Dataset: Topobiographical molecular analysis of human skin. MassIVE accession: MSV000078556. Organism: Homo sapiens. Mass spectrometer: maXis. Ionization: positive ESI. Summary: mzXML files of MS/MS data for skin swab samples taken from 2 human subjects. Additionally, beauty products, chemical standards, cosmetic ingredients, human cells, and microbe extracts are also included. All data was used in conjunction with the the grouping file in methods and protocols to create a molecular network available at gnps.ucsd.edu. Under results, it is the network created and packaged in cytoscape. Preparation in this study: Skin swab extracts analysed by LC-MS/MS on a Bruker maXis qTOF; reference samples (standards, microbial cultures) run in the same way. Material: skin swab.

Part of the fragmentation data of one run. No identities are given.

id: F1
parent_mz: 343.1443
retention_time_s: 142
mz_values: [105.0325, 123.0469, 135.0428, 137.0557, 143.0861, 163.0748, 164.0776, 181.0479, 182.0506, 195.0834, 237.0376, 273.1185, 305.2454, 341.1981]
intensity_values: [37, 5, 4, 5, 4, 100, 17, 9, 7, 5, 4, 5, 4, 6]

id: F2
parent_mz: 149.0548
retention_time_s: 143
mz_values: [105.0319, 106.0399, 110.0072, 110.0531, 113.9616, 115.9812, 116.0519, 116.9296, 121.0255, 123.0818, 132.0009, 132.0857, 134.9435, 149.0581]
intensity_values: [42, 7, 5, 7, 5, 6, 6, 6, 7, 7, 4, 6, 6, 100]

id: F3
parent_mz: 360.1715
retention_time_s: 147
mz_values: [105.0327, 111.0481, 137.0627, 163.0737, 164.0758, 165.0676, 165.1653, 185.0820, 189.0904, 215.0848, 257.0932, 268.1113, 297.0377, 343.1537]
intensity_values: [48, 5, 14, 100, 29, 6, 6, 6, 5, 5, 6, 6, 9, 6]

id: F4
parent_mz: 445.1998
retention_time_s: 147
mz_values: [119.0837, 193.0900, 217.1197, 247.1320, 248.1291, 265.1426, 266.1491, 349.0309, 407.2508]
intensity_values: [6, 8, 6, 15, 6, 100, 17, 5, 4]

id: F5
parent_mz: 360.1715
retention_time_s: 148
mz_values: [105.0325, 106.0355, 163.0739, 164.0767, 179.0676, 197.0768]
intensity_values: [21, 10, 100, 6, 6, 5]

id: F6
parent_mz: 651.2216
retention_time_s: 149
mz_values: [149.0522, 179.0117, 181.0551, 241.0737, 243.0379, 289.0399, 332.1467, 335.1682, 337.1045, 338.1067, 339.1121, 343.0138, 361.2977, 395.2043]
intensity_values: [8, 10, 9, 7, 8, 8, 7, 11, 100, 25, 9, 8, 8, 8]

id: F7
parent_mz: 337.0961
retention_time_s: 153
mz_values: [105.0330, 133.0976, 150.0588, 167.0667, 197.0435, 199.0803, 258.2486, 263.0892, 277.0261, 293.1746, 313.1393, 320.2686, 335.1428, 335.2355]
intensity_values: [85, 47, 51, 45, 49, 45, 45, 43, 43, 43, 45, 51, 100, 70]

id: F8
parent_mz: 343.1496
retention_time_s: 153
mz_values: [105.0324, 106.0360, 119.0482, 153.1285, 163.0745, 164.0747, 181.0465, 181.0793, 250.0964, 283.0246, 323.1464, 326.0263, 330.0991, 341.1895]
intensity_values: [65, 8, 8, 8, 100, 16, 10, 9, 9, 13, 8, 9, 8, 18]

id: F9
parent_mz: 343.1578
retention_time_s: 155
mz_values: [105.0328, 116.0605, 143.1052, 151.0395, 163.0739, 164.0776, 176.0580, 181.0471, 182.0514, 193.0479, 225.0413, 244.1333, 252.0843, 325.0903]
intensity_values: [42, 7, 7, 9, 100, 15, 9, 20, 7, 8, 8, 7, 8, 11]

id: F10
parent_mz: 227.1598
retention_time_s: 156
mz_values: [121.1009, 127.0729, 147.0412, 149.0573, 151.1087, 175.0369, 176.0414, 192.0380, 207.0636, 207.1393, 208.0678, 209.0703, 209.1529, 225.1050]
intensity_values: [12, 15, 28, 25, 23, 62, 15, 11, 100, 11, 39, 12, 12, 16]

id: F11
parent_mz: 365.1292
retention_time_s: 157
mz_values: [105.0330, 128.1172, 167.0733, 186.0028, 212.1007, 243.0564, 248.0724, 251.1286, 305.9822, 349.1125, 359.2409, 363.1093, 363.2161, 365.1341]
intensity_values: [3, 2, 3, 3, 3, 4, 3, 3, 3, 3, 3, 3, 3, 100]

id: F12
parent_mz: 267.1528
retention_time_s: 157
mz_values: [117.0701, 129.0686, 188.1238, 189.0903, 191.0584, 203.1459, 205.0846, 206.1350, 207.0667, 249.1100, 249.1438, 250.1129, 265.1391, 267.1541]
intensity_values: [5, 5, 5, 6, 5, 6, 6, 5, 6, 25, 7, 6, 10, 100]

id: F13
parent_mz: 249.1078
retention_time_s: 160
mz_values: [115.0522, 129.0665, 131.0494, 141.0699, 142.0724, 144.0557, 155.0584, 159.0769, 187.0755, 189.0896, 205.0809, 216.0813, 219.1005, 249.1111]
intensity_values: [9, 8, 10, 7, 9, 10, 11, 11, 15, 8, 7, 7, 8, 100]

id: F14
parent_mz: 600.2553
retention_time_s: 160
mz_values: [187.0728, 188.0802, 189.0875, 201.0544, 204.0776, 205.0867, 216.0803, 231.1025, 235.0948, 249.1092, 250.1137, 251.1229, 267.1202, 268.1239]
intensity_values: [13, 6, 15, 7, 9, 7, 11, 13, 7, 100, 21, 17, 49, 10]

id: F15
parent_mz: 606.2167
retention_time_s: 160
mz_values: [235.9430, 249.1132, 249.1446, 258.9807, 267.1535, 295.0878, 311.9792, 337.1024, 365.1310, 365.2006, 443.1728, 485.1610, 583.3107, 606.2237]
intensity_values: [15, 16, 20, 17, 21, 16, 15, 30, 60, 15, 16, 15, 16, 100]

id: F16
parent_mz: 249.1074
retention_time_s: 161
mz_values: [128.0612, 141.0695, 187.0725, 189.0861, 193.0853, 198.0660, 199.0753, 204.0786, 215.1227, 218.0970, 231.0946, 247.0944, 247.1245, 249.1111]
intensity_values: [14, 11, 31, 19, 14, 9, 19, 10, 9, 9, 13, 11, 9, 100]

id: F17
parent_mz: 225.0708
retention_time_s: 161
mz_values: [93.0673, 105.0330, 115.0538, 119.0483, 127.1133, 128.0565, 135.0428, 147.0410, 175.0373, 192.0388, 207.0639, 208.0646, 209.0540, 209.1569]
intensity_values: [9, 10, 13, 22, 10, 10, 9, 19, 84, 19, 100, 19, 9, 15]

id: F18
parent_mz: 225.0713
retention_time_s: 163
mz_values: [107.0476, 107.0873, 109.0984, 118.0394, 121.0282, 147.0432, 149.0220, 175.0375, 176.0390, 183.0664, 191.1492, 192.0430, 207.0641, 208.0648]
intensity_values: [8, 9, 9, 9, 8, 17, 13, 58, 9, 10, 9, 9, 100, 29]

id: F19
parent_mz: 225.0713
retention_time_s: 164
mz_values: [109.1015, 119.0482, 134.0335, 147.0431, 175.0382, 176.0410, 192.0392, 207.0635, 207.1412, 208.0680, 209.1203, 209.1511, 223.1265]
intensity_values: [6, 8, 4, 9, 40, 10, 4, 100, 5, 20, 4, 7, 4]

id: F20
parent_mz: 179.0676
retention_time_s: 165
mz_values: [100.9914, 101.0953, 107.0704, 118.0389, 137.9393, 139.0390, 142.9650, 146.0322, 161.0583, 163.0032, 163.1312, 177.0276, 177.0864, 179.0685]
intensity_values: [9, 8, 19, 14, 8, 7, 10, 12, 7, 8, 100, 7, 15, 26]

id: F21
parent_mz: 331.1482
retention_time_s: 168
mz_values: [98.9835, 105.0320, 139.0717, 149.0588, 150.0627, 151.0732, 152.0454, 153.0690, 163.0768, 182.0463, 253.1302, 285.1110, 287.1320, 287.1636]
intensity_values: [11, 46, 11, 100, 19, 23, 10, 10, 11, 10, 17, 12, 22, 10]

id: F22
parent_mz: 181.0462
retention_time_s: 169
mz_values: [107.0693, 138.0280, 141.9571, 147.0433, 151.0663, 153.0525, 154.0746, 159.9677, 161.0564, 163.1325, 164.1334, 172.0736, 179.0681, 181.0486]
intensity_values: [22, 8, 7, 10, 5, 13, 7, 6, 11, 10, 6, 5, 9, 100]

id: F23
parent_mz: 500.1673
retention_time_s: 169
mz_values: [125.0594, 139.0389, 153.0552, 181.0486, 182.0528, 199.0612, 325.0876, 329.1136, 337.1026, 338.1018, 343.0971, 347.1095, 453.1732, 454.1980]
intensity_values: [7, 7, 10, 100, 10, 14, 9, 7, 44, 21, 16, 9, 7, 8]

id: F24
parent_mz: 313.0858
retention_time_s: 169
mz_values: [105.0324, 107.0488, 107.0866, 140.9821, 149.0582, 151.0361, 155.0708, 159.0749, 169.0524, 179.1075, 209.1161, 226.0934, 241.0953, 281.1645]
intensity_values: [70, 19, 10, 10, 100, 17, 10, 12, 9, 10, 10, 10, 13, 10]

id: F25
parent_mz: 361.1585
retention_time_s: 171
mz_values: [105.0335, 116.0503, 137.0591, 147.0396, 163.0733, 164.0765, 167.0682, 181.0849, 194.0860, 253.0840, 285.1122, 286.1100, 315.1408, 343.1537]
intensity_values: [36, 12, 8, 14, 100, 24, 12, 20, 8, 14, 11, 12, 9, 16]

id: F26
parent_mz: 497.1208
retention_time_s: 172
mz_values: [107.0434, 167.0651, 181.0477, 182.0461, 199.0591, 250.0901, 298.1490, 300.1642, 315.1630, 325.0886, 337.1045, 338.1082, 343.1018, 495.1764]
intensity_values: [11, 10, 100, 15, 21, 9, 13, 9, 12, 20, 57, 16, 23, 13]

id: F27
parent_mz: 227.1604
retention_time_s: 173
mz_values: [109.1002, 125.0936, 127.1118, 133.0984, 139.1100, 149.0556, 149.0935, 151.1110, 153.0884, 169.1227, 173.1307, 192.1472, 209.1510, 210.1606]
intensity_values: [100, 20, 34, 36, 18, 16, 13, 43, 13, 21, 18, 15, 69, 18]

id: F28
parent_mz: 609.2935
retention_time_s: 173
mz_values: [95.0805, 109.0646, 181.0471, 206.0894, 249.1069, 267.1553, 268.1585, 290.0751, 365.1345, 366.1453, 367.2247, 444.0941, 481.1274, 507.0579]
intensity_values: [9, 11, 18, 10, 8, 100, 20, 10, 27, 10, 9, 9, 10, 9]

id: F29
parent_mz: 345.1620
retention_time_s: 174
mz_values: [105.0331, 107.0455, 122.0347, 133.0632, 137.0582, 151.0751, 163.0736, 164.0787, 181.0524, 185.1146, 205.0432, 247.0776, 277.0226, 327.1566]
intensity_values: [44, 14, 42, 12, 54, 16, 100, 28, 13, 80, 9, 15, 9, 11]

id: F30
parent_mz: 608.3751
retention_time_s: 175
mz_values: [156.0602, 179.0010, 221.1628, 267.1525, 268.1608, 269.1116, 307.1494, 337.1026, 365.1292, 366.1454, 417.1741, 560.5461, 605.2191, 608.3762]
intensity_values: [9, 11, 10, 100, 22, 9, 9, 18, 27, 9, 11, 10, 10, 12]

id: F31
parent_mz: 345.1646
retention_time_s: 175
mz_values: [105.0319, 122.0374, 128.0578, 133.0618, 137.0578, 151.0732, 163.0743, 164.0758, 179.0862, 181.0488, 185.1128, 235.1209, 295.1340, 327.1560]
intensity_values: [40, 24, 8, 17, 55, 10, 100, 33, 8, 13, 19, 8, 11, 14]

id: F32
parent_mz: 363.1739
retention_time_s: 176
mz_values: [103.0529, 105.0297, 106.0364, 122.0605, 137.0561, 163.0733, 164.0771, 166.0839, 194.1460, 253.0891, 269.0823, 282.0787, 317.0990, 360.2403]
intensity_values: [30, 30, 37, 17, 49, 100, 46, 20, 17, 20, 19, 20, 18, 26]

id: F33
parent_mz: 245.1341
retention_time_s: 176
mz_values: [109.0998, 124.9683, 125.0951, 135.0798, 171.1011, 172.1037, 173.0987, 189.1137, 198.1835, 227.0660, 227.1259, 228.1280, 229.2140, 245.1363]
intensity_values: [8, 8, 17, 10, 33, 10, 8, 18, 12, 8, 36, 13, 9, 100]

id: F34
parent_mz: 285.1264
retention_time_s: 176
mz_values: [121.0282, 129.0913, 137.1372, 149.0619, 153.0915, 159.1336, 200.0886, 209.0837, 245.0685, 250.1404, 261.0470, 269.1401, 283.1512, 285.1301]
intensity_values: [7, 7, 6, 9, 6, 7, 8, 7, 6, 6, 11, 11, 10, 100]

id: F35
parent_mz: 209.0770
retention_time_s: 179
mz_values: [105.0301, 123.0808, 125.0562, 127.1088, 145.0275, 148.0501, 149.0579, 163.1138, 177.0535, 178.0571, 181.0844, 191.0685, 207.1000, 209.0783]
intensity_values: [18, 16, 15, 21, 32, 14, 71, 14, 87, 15, 15, 45, 17, 100]

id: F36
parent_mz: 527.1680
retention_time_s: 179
mz_values: [97.0662, 151.0419, 153.0546, 181.0486, 185.0820, 199.0540, 212.1123, 250.0806, 325.0872, 337.0998, 343.1002, 344.1006, 365.1326, 498.4897]
intensity_values: [8, 11, 19, 100, 34, 14, 8, 11, 15, 8, 43, 13, 13, 11]

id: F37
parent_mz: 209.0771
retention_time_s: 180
mz_values: [121.0638, 133.0264, 145.0263, 147.0426, 149.0583, 153.0542, 162.0298, 177.0530, 181.0444, 181.0848, 191.0689, 192.0706, 207.1381, 209.0788]
intensity_values: [12, 11, 34, 11, 67, 26, 12, 90, 23, 14, 76, 18, 20, 100]

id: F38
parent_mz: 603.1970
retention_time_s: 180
mz_values: [118.0718, 167.0692, 181.0489, 184.0502, 190.0621, 197.0820, 199.1335, 209.0454, 261.1042, 319.0883, 331.1121, 337.1034, 365.1381, 603.2042]
intensity_values: [8, 8, 9, 9, 9, 19, 8, 13, 15, 9, 13, 9, 18, 100]

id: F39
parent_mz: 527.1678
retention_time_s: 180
mz_values: [140.0441, 153.0560, 171.0645, 181.0475, 182.0522, 185.0781, 185.1415, 199.0589, 325.0901, 337.1055, 343.1033, 365.1401, 433.6560, 453.2535]
intensity_values: [19, 19, 13, 100, 25, 25, 8, 28, 19, 18, 18, 12, 9, 10]

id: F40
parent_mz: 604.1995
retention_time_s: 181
mz_values: [145.0645, 181.0513, 205.0859, 222.0804, 235.0947, 258.1399, 264.0767, 265.1068, 307.1449, 365.1325, 396.1414, 415.1584, 495.7014, 604.2051]
intensity_values: [24, 51, 34, 29, 25, 26, 29, 35, 29, 77, 30, 34, 27, 100]

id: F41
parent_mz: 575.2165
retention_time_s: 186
mz_values: [111.0397, 197.0081, 233.0746, 234.0841, 337.0992, 338.1093, 349.2538, 365.1337, 366.1373, 367.1427, 381.0480, 401.6729, 463.5419, 545.5241]
intensity_values: [5, 6, 11, 8, 10, 7, 5, 100, 23, 7, 9, 6, 5, 5]

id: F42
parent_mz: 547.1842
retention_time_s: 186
mz_values: [123.0399, 170.0609, 181.0486, 227.0289, 231.1092, 233.0776, 265.0081, 307.1450, 337.1035, 338.1075, 339.1063, 343.0948, 545.1713, 547.1818]
intensity_values: [4, 5, 23, 5, 4, 17, 7, 5, 100, 25, 11, 7, 4, 5]

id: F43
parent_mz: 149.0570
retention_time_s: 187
mz_values: [105.0327, 106.0356, 130.0259, 132.0035, 133.0517, 137.0348, 147.0444, 149.0585]
intensity_values: [36, 5, 3, 2, 2, 2, 3, 100]

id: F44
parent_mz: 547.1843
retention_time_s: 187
mz_values: [181.0498, 233.0765, 325.0935, 336.1931, 337.1026, 338.1084, 339.1104, 509.5143, 526.9947, 538.5025]
intensity_values: [13, 10, 5, 6, 100, 37, 4, 4, 7, 4]

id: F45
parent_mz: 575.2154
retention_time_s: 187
mz_values: [175.0728, 210.0845, 233.0792, 247.0965, 263.0794, 266.0157, 337.1032, 363.0356, 365.1352, 366.1385, 367.1409, 381.0425, 381.0803, 405.1311]
intensity_values: [4, 4, 14, 4, 4, 4, 6, 5, 100, 22, 5, 6, 4, 4]

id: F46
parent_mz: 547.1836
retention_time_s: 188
mz_values: [95.0107, 113.9646, 155.0658, 170.0558, 181.0468, 187.0809, 233.0746, 303.0784, 337.1021, 338.1059, 432.6636, 460.1367, 526.9836, 528.1946]
intensity_values: [5, 4, 5, 5, 19, 5, 10, 5, 100, 36, 5, 5, 6, 5]

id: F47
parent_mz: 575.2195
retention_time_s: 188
mz_values: [160.9855, 178.9798, 195.1029, 223.0711, 225.0800, 233.0757, 263.1504, 303.0818, 322.1999, 337.1042, 365.1349, 366.1382, 367.1393, 435.2438]
intensity_values: [6, 5, 5, 5, 5, 10, 5, 5, 5, 5, 100, 42, 9, 6]

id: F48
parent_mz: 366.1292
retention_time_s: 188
mz_values: [152.0625, 194.1155, 201.0065, 202.1017, 203.1006, 223.0919, 243.1004, 255.0698, 259.1728, 309.1679, 311.1020, 326.0226, 330.1171, 346.1656]
intensity_values: [72, 69, 61, 83, 64, 64, 100, 64, 75, 67, 67, 72, 83, 72]

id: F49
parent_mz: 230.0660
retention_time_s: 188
mz_values: [91.0605, 105.0326, 106.0352, 149.0583, 150.0618, 191.0750, 193.1666, 195.1418, 205.1287, 207.0439, 211.0968, 212.1027, 213.1042, 230.0672]
intensity_values: [5, 46, 6, 100, 14, 4, 4, 5, 4, 4, 68, 15, 5, 17]

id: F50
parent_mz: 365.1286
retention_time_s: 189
mz_values: [149.0581, 165.0896, 192.0408, 204.1645, 220.0526, 243.0970, 248.1344, 261.1320, 263.0601, 282.0954, 363.1423, 363.1755, 363.2112, 365.1339]
intensity_values: [3, 3, 3, 3, 3, 4, 3, 3, 3, 3, 4, 4, 3, 100]

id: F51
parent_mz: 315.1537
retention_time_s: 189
mz_values: [105.0323, 105.0681, 107.0480, 108.0524, 133.0641, 149.0582, 150.0595, 177.0851, 181.0452, 225.0949, 231.0790, 279.1357, 298.1387, 313.1622]
intensity_values: [42, 19, 76, 14, 31, 100, 18, 13, 11, 11, 11, 16, 11, 14]

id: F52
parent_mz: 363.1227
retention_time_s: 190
mz_values: [95.0863, 105.0339, 151.0737, 163.0741, 164.0744, 194.0768, 279.0915, 286.2883, 343.2053, 345.1228, 345.1602, 346.1287, 357.2278, 363.1245]
intensity_values: [15, 14, 14, 100, 23, 14, 14, 16, 15, 14, 25, 16, 17, 54]

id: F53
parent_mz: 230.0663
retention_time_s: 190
mz_values: [105.0326, 106.0346, 149.0098, 149.0588, 149.0935, 150.0630, 150.1027, 160.9914, 211.0952, 212.0988, 213.1049, 230.0668]
intensity_values: [46, 7, 4, 100, 6, 15, 4, 7, 66, 13, 4, 17]

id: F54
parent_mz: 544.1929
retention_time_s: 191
mz_values: [153.0524, 160.9889, 181.0491, 182.0553, 185.0794, 199.0548, 233.0781, 325.0875, 337.1044, 338.1027, 343.0989, 344.1040, 498.9932, 506.2907]
intensity_values: [7, 7, 51, 11, 14, 13, 34, 12, 100, 13, 19, 8, 8, 7]

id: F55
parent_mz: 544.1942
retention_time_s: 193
mz_values: [153.0524, 181.0479, 182.0534, 185.0820, 186.0844, 199.0606, 233.0776, 335.1559, 337.1043, 338.1066, 343.1002, 480.9810, 498.4873, 507.4989]
intensity_values: [12, 87, 11, 15, 7, 7, 17, 9, 100, 16, 40, 7, 9, 10]

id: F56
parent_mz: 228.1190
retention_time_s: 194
mz_values: [105.0323, 106.0372, 149.0587, 150.0623]
intensity_values: [32, 5, 100, 15]

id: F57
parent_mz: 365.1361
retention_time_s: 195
mz_values: [91.0529, 121.1003, 125.1284, 196.1094, 209.1230, 217.8813, 233.0780, 243.0995, 256.0741, 258.0824, 265.0987, 309.1621, 363.1772, 365.1344]
intensity_values: [3, 3, 3, 5, 3, 3, 3, 6, 3, 3, 6, 5, 7, 100]

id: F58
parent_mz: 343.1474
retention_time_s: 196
mz_values: [105.0325, 106.0378, 123.0421, 153.0865, 155.1061, 163.0749, 181.0476, 182.0811, 188.0092, 223.1096, 271.0884, 297.1186, 309.1097, 341.1960]
intensity_values: [24, 6, 7, 7, 16, 100, 10, 7, 8, 6, 7, 10, 7, 6]

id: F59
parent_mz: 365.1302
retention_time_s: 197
mz_values: [95.0494, 202.0818, 216.0714, 217.0779, 219.1038, 247.0791, 249.1100, 251.1216, 265.1310, 267.1679, 276.1100, 344.1487, 363.1737, 365.1339]
intensity_values: [3, 3, 3, 3, 3, 3, 3, 7, 3, 3, 2, 2, 4, 100]

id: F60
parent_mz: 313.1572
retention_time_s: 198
mz_values: [105.0322, 122.1045, 123.1153, 139.1084, 149.0593, 150.0605, 196.9875, 209.0713, 209.1183, 275.1990, 287.7737, 291.1562, 302.1375, 313.1589]
intensity_values: [15, 6, 7, 7, 93, 8, 6, 10, 9, 8, 7, 9, 7, 100]

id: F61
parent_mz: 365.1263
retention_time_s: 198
mz_values: [117.0672, 163.0687, 173.0504, 183.0697, 183.1074, 203.0635, 222.1604, 223.0936, 225.1038, 243.1007, 251.1243, 284.1024, 349.1683, 363.1740]
intensity_values: [34, 38, 34, 36, 33, 32, 34, 36, 36, 49, 100, 45, 33, 48]

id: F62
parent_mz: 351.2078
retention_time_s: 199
mz_values: [106.0645, 113.0706, 133.0838, 149.1347, 153.0890, 192.0215, 235.0912, 236.0974, 307.1367, 312.0319, 317.1238, 318.1585, 349.1908, 351.2121]
intensity_values: [9, 7, 7, 8, 8, 8, 13, 12, 12, 8, 7, 7, 16, 100]

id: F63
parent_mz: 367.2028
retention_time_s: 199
mz_values: [230.0448, 251.1251, 365.1344, 365.1918, 367.2078]
intensity_values: [5, 5, 100, 5, 12]

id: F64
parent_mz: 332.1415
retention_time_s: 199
mz_values: [82.0230, 105.0318, 149.0582, 150.0614, 151.0776, 152.0551, 194.0749, 210.0679, 227.1059, 259.1631, 277.1812, 285.1106, 307.1364, 313.1478]
intensity_values: [4, 30, 100, 15, 5, 4, 7, 6, 6, 5, 4, 13, 6, 4]

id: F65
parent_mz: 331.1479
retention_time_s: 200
mz_values: [105.0319, 125.0956, 137.0533, 149.0587, 150.0605, 151.0777, 163.0793, 219.0832, 255.1008, 277.1812, 287.1244, 289.1294, 307.1441, 313.1426]
intensity_values: [23, 5, 6, 100, 15, 7, 7, 6, 8, 5, 20, 5, 5, 8]

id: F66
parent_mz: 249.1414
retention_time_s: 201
mz_values: [97.9890, 105.0309, 135.0751, 136.0821, 147.0660, 162.1007, 169.0952, 196.0732, 198.0128, 198.9988, 203.0977, 217.9811, 243.0905, 249.1431]
intensity_values: [7, 6, 6, 6, 6, 6, 8, 7, 7, 8, 7, 8, 8, 100]

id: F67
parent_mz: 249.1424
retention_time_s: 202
mz_values: [103.0759, 105.0391, 115.0773, 135.0151, 160.0518, 173.0451, 198.1612, 205.1928, 209.0677, 220.0908, 230.0449, 230.0706, 247.1308, 249.1452]
intensity_values: [9, 11, 13, 9, 11, 17, 10, 10, 10, 10, 10, 11, 18, 100]

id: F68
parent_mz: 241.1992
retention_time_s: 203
mz_values: [95.0863, 105.0307, 117.0900, 123.0818, 155.1048, 163.0715, 207.1382, 209.1519, 221.2249, 225.1127, 225.1471, 239.1621, 239.2338, 241.2019]
intensity_values: [10, 8, 9, 8, 8, 18, 11, 11, 7, 10, 10, 12, 8, 100]

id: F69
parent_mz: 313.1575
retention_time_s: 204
mz_values: [105.0337, 117.9314, 147.1118, 149.0585, 150.0625, 177.0912, 189.1341, 195.1127, 217.0838, 248.0055, 259.1726, 271.2554, 274.0754, 313.1601]
intensity_values: [27, 5, 5, 100, 17, 8, 5, 5, 5, 5, 6, 6, 5, 81]

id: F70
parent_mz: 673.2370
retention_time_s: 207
mz_values: [105.0311, 140.0465, 147.0444, 151.0369, 153.0546, 163.0737, 181.0500, 237.1386, 295.0787, 313.0891, 314.0937, 327.1581, 331.1632, 343.0959]
intensity_values: [11, 10, 10, 100, 11, 11, 33, 11, 13, 52, 15, 17, 11, 16]

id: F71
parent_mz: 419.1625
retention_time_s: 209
mz_values: [115.0521, 129.0709, 145.0639, 167.0675, 190.0612, 205.0853, 206.0861, 217.0842, 235.0962, 265.1055, 330.1046, 351.1217, 383.1455, 401.1570]
intensity_values: [23, 15, 49, 33, 32, 100, 22, 45, 29, 15, 20, 31, 21, 26]

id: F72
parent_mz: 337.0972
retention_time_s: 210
mz_values: [108.0764, 109.0999, 123.0752, 193.1239, 197.1325, 203.0949, 223.1334, 247.1651, 249.1445, 267.0705, 300.0469, 332.7011, 335.1339, 335.1799]
intensity_values: [24, 20, 22, 27, 22, 21, 24, 21, 26, 23, 21, 22, 35, 100]

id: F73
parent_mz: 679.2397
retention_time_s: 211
mz_values: [149.0570, 150.1026, 185.1415, 249.1539, 264.1704, 269.1409, 337.1049, 338.1068, 345.1637, 365.1335, 366.1390, 464.8997, 639.1895, 673.2953]
intensity_values: [8, 8, 7, 7, 7, 9, 47, 19, 8, 100, 20, 10, 8, 8]

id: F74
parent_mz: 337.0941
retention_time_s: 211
mz_values: [95.0805, 113.0939, 127.1088, 151.1176, 166.0787, 221.0642, 224.0788, 229.0765, 249.1069, 250.1309, 291.0375, 317.1025, 317.2020, 335.1794]
intensity_values: [31, 36, 33, 36, 34, 34, 37, 34, 37, 40, 44, 33, 33, 100]

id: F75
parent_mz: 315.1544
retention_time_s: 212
mz_values: [105.0325, 107.0471, 133.0638, 149.0573, 150.0598, 191.1045, 202.0846, 219.0832, 237.0884, 249.0234, 253.0851, 277.1154, 296.1384, 313.1586]
intensity_values: [27, 48, 29, 100, 21, 10, 13, 15, 10, 11, 20, 12, 14, 12]

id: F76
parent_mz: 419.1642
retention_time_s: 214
mz_values: [145.0625, 156.0546, 167.0665, 173.0587, 190.0618, 203.0701, 205.0850, 217.0837, 235.0962, 236.0956, 265.1040, 330.1103, 383.1457, 401.1568]
intensity_values: [26, 23, 27, 29, 29, 21, 100, 56, 33, 25, 30, 20, 23, 20]

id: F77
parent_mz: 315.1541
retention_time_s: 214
mz_values: [105.0324, 105.0879, 107.0480, 110.1094, 125.0927, 133.0627, 143.0861, 149.0588, 150.0636, 153.1259, 166.0761, 211.0728, 237.0967, 313.1654]
intensity_values: [32, 9, 50, 8, 8, 14, 9, 100, 31, 8, 10, 9, 11, 11]

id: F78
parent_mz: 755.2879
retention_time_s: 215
mz_values: [272.1664, 335.1248, 336.1356, 337.1040, 337.1383, 338.1054, 338.1391, 380.1259, 415.2280, 418.7738, 441.1471, 497.9615, 591.3764, 711.9592]
intensity_values: [8, 42, 18, 81, 100, 28, 11, 8, 12, 9, 13, 8, 8, 12]

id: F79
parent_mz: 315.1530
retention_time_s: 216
mz_values: [105.0331, 105.0690, 107.0480, 133.0639, 149.0591, 177.0877, 191.0776, 191.1060, 211.0785, 237.0899, 253.0827, 277.1197, 313.1610, 313.2038]
intensity_values: [16, 6, 43, 41, 100, 21, 6, 6, 8, 7, 10, 13, 22, 6]

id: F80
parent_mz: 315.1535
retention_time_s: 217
mz_values: [105.0319, 105.0702, 107.0488, 133.0627, 149.0585, 150.0612, 177.0892, 191.1046, 211.0723, 241.0868, 253.0825, 277.1212, 295.1299, 297.1433]
intensity_values: [15, 7, 64, 52, 100, 12, 9, 8, 9, 8, 8, 25, 7, 7]

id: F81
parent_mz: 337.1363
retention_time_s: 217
mz_values: [131.0890, 135.0797, 141.1134, 151.1029, 173.0556, 235.2380, 237.1447, 239.1297, 257.2526, 265.1407, 304.9953, 335.1220, 335.1805, 335.2299]
intensity_values: [35, 35, 37, 37, 45, 37, 32, 34, 32, 46, 34, 76, 100, 58]

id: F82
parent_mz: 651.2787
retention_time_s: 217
mz_values: [95.0494, 118.0782, 145.0956, 178.0898, 200.0857, 265.1407, 303.1752, 335.1208, 336.1240, 337.1018, 337.1400, 338.1033, 415.4483, 542.6071]
intensity_values: [8, 7, 7, 8, 7, 9, 7, 10, 25, 100, 19, 31, 7, 7]

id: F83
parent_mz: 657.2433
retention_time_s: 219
mz_values: [133.0629, 149.0598, 181.0488, 182.0528, 199.0601, 279.0784, 297.1452, 321.1549, 343.0998, 344.1071, 415.1403, 416.1358, 620.2313, 641.2076]
intensity_values: [10, 7, 100, 10, 11, 10, 11, 10, 43, 11, 10, 9, 8, 9]

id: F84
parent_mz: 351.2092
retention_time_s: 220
mz_values: [107.0454, 145.9565, 174.0692, 207.1266, 209.0051, 246.0597, 251.0938, 290.1799, 318.2257, 336.1587, 339.8688, 349.1603, 349.1967, 351.2115]
intensity_values: [5, 6, 5, 6, 6, 6, 5, 6, 6, 6, 5, 8, 24, 100]

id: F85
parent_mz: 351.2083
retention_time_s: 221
mz_values: [105.0675, 134.0935, 142.9933, 147.1111, 149.0181, 187.0617, 241.1614, 247.1744, 305.2070, 312.0071, 330.7022, 349.1570, 349.1979, 351.2115]
intensity_values: [5, 5, 4, 5, 5, 5, 5, 5, 5, 4, 5, 6, 22, 100]

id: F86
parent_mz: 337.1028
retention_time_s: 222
mz_values: [135.0843, 147.1214, 197.0404, 200.0702, 209.1163, 225.0977, 231.2088, 243.0842, 246.1627, 257.9800, 293.1747, 319.1875, 335.1811, 337.1041]
intensity_values: [3, 3, 3, 3, 3, 2, 2, 3, 2, 2, 3, 2, 11, 100]

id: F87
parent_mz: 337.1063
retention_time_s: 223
mz_values: [194.1209, 195.9757, 199.1054, 209.1574, 221.0977, 238.0578, 251.1033, 255.0918, 266.1095, 291.1663, 303.2131, 313.1038, 335.1799, 337.1039]
intensity_values: [2, 3, 3, 3, 3, 3, 2, 3, 3, 3, 3, 3, 14, 100]

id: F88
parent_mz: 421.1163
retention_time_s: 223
mz_values: [149.0248, 205.0773, 220.0908, 222.0549, 223.0574, 223.0977, 224.0503, 227.0498, 240.0642, 241.0705, 249.1422, 337.0999, 401.2055, 419.2429]
intensity_values: [5, 9, 5, 100, 14, 5, 5, 5, 32, 7, 6, 7, 7, 6]

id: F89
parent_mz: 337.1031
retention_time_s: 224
mz_values: [151.0760, 181.0603, 205.0859, 220.2471, 229.1577, 237.0501, 240.0960, 246.0972, 246.1471, 247.0775, 254.0514, 271.0687, 335.1825, 337.1031]
intensity_values: [2, 2, 2, 3, 2, 3, 2, 4, 3, 3, 2, 3, 19, 100]

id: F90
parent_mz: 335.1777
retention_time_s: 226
mz_values: [105.0309, 111.0229, 123.0068, 130.0644, 136.0728, 149.0582, 150.0637, 214.0712, 237.1813, 279.1942, 310.0157, 321.1258, 333.1647, 335.1823]
intensity_values: [8, 8, 8, 9, 8, 29, 13, 8, 8, 8, 9, 8, 18, 100]

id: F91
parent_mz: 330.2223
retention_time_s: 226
mz_values: [105.0333, 105.0696, 125.0549, 126.1021, 149.0587, 150.0597, 165.0605, 169.1210, 209.1146, 243.2083, 266.1712, 277.1854, 295.1895, 300.0939]
intensity_values: [23, 6, 6, 6, 100, 21, 7, 6, 17, 6, 6, 7, 31, 7]
